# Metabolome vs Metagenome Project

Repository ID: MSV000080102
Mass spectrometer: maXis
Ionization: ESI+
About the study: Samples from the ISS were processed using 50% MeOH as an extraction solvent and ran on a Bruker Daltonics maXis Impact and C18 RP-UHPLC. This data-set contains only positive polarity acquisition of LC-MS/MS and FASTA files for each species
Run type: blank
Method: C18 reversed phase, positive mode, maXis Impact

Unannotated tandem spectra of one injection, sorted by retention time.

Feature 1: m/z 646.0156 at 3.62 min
99.118(5)
108.851(5)
245.007(6)
248.946(6)
349.849(6)
355.940(5)
416.330(6)
441.804(6)
446.273(5)
476.882(6)
480.801(5)
480.958(5)
487.721(6)
500.366(5)
517.094(6)
518.904(6)
522.297(6)
526.275(5)
531.821(6)
546.452(6)
555.846(6)
561.767(5)
569.179(5)
606.777(5)
610.956(5)
623.748(5)
644.005(100)
644.092(11)

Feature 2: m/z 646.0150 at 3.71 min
131.115(7)
325.263(6)
341.405(7)
345.224(7)
352.334(6)
386.942(7)
396.352(6)
420.050(7)
425.416(6)
430.907(7)
433.850(7)
439.796(6)
442.777(6)
457.309(7)
464.110(6)
491.508(9)
500.820(7)
501.314(6)
502.808(7)
504.948(7)
506.808(7)
507.824(7)
522.364(7)
526.968(7)
642.439(7)
644.007(100)
644.079(9)
646.008(11)

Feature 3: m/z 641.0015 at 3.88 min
266.973(15)
274.921(15)
299.993(14)
308.991(14)
330.009(14)
358.194(15)
363.366(14)
370.441(14)
419.828(16)
430.829(21)
454.889(14)
459.307(16)
504.323(17)
507.815(14)
517.996(22)
534.000(14)
540.016(30)
562.020(16)
568.705(14)
569.402(16)
598.763(14)
601.953(14)
602.021(100)
603.020(22)
614.523(16)
624.018(14)
635.048(14)
637.975(20)

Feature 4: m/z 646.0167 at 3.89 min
185.096(8)
191.097(9)
213.065(11)
340.953(8)
346.748(9)
365.921(9)
383.419(8)
396.839(8)
399.855(8)
401.841(8)
405.847(8)
430.355(9)
435.429(8)
457.309(11)
466.812(8)
473.865(8)
488.815(8)
493.277(10)
498.305(11)
504.461(13)
505.909(10)
513.385(9)
519.973(8)
527.401(10)
554.769(11)
571.097(12)
611.501(11)
644.011(100)

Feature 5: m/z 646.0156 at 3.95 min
303.328(7)
333.394(9)
394.984(7)
409.918(7)
412.760(8)
426.323(8)
426.836(8)
433.834(8)
434.803(8)
435.736(7)
437.876(8)
438.334(8)
442.873(7)
466.829(9)
467.018(9)
467.886(8)
486.821(8)
490.900(7)
514.773(10)
515.785(8)
529.037(7)
562.314(9)
562.497(8)
581.471(7)
607.438(7)
621.085(8)
644.010(100)
646.021(11)

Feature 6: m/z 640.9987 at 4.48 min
125.990(44)
268.938(40)
351.964(46)
352.991(38)
359.240(45)
363.401(57)
368.901(46)
371.965(43)
380.878(37)
390.851(39)
393.970(43)
410.865(36)
413.969(40)
431.481(41)
446.844(42)
454.851(43)
456.812(49)
477.993(41)
492.739(36)
506.826(40)
518.777(56)
582.017(72)
586.010(38)
590.735(37)
602.018(100)
603.019(44)
622.027(77)
622.225(37)

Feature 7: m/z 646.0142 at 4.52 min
120.992(7)
233.077(7)
239.088(8)
269.199(8)
313.193(9)
325.274(9)
361.134(9)
396.309(9)
400.734(9)
401.359(8)
404.907(10)
405.027(12)
416.846(9)
432.737(9)
436.924(8)
442.480(10)
453.948(8)
456.820(9)
465.310(9)
473.934(10)
490.596(8)
506.844(8)
508.434(8)
519.185(9)
522.924(8)
542.250(7)
599.376(8)
644.013(100)

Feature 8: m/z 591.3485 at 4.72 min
91.056(2)
105.070(5)
117.071(5)
191.087(3)
205.096(3)
233.132(21)
234.137(3)
278.189(100)
279.191(26)
280.193(3)

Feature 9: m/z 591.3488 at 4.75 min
91.055(13)
117.068(6)
180.883(6)
192.093(8)
233.132(22)
234.139(7)
253.091(6)
278.191(100)
278.966(6)
279.194(22)
321.887(7)
384.323(7)
388.865(6)
389.861(7)
406.897(7)
408.005(8)
418.336(7)
420.837(6)
425.334(6)
435.044(7)
450.879(7)
470.388(7)
477.846(6)
484.320(6)
508.743(6)
509.842(6)
513.768(7)
519.090(8)

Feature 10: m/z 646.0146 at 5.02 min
138.063(7)
295.203(7)
309.061(8)
347.882(8)
379.960(8)
387.890(9)
407.832(9)
428.843(7)
446.903(8)
448.834(8)
456.294(8)
459.194(8)
460.810(8)
462.861(7)
469.867(8)
470.470(9)
482.808(8)
498.306(9)
507.498(7)
511.779(8)
539.241(8)
539.989(7)
542.297(9)
556.170(8)
560.449(8)
600.248(9)
622.756(7)
644.007(100)

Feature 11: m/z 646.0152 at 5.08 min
180.909(10)
281.109(11)
337.840(12)
338.937(8)
365.134(9)
374.927(8)
396.887(9)
407.716(9)
409.781(8)
428.838(9)
438.404(10)
444.867(11)
448.543(9)
455.347(8)
465.820(10)
468.140(9)
483.756(8)
486.966(9)
499.908(8)
501.799(9)
510.866(8)
529.737(8)
555.443(10)
555.785(9)
591.762(11)
644.011(100)
644.104(10)
644.175(9)

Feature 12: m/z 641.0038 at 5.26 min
288.989(26)
317.983(25)
330.847(24)
352.838(28)
396.990(23)
405.892(28)
433.284(25)
437.016(28)
441.260(24)
442.765(22)
452.505(23)
458.143(23)
467.319(31)
468.816(24)
477.963(24)
480.308(27)
497.578(29)
500.759(23)
509.053(25)
517.863(30)
524.275(29)
527.790(24)
535.435(22)
541.991(25)
542.037(22)
558.751(23)
602.024(100)
633.747(29)
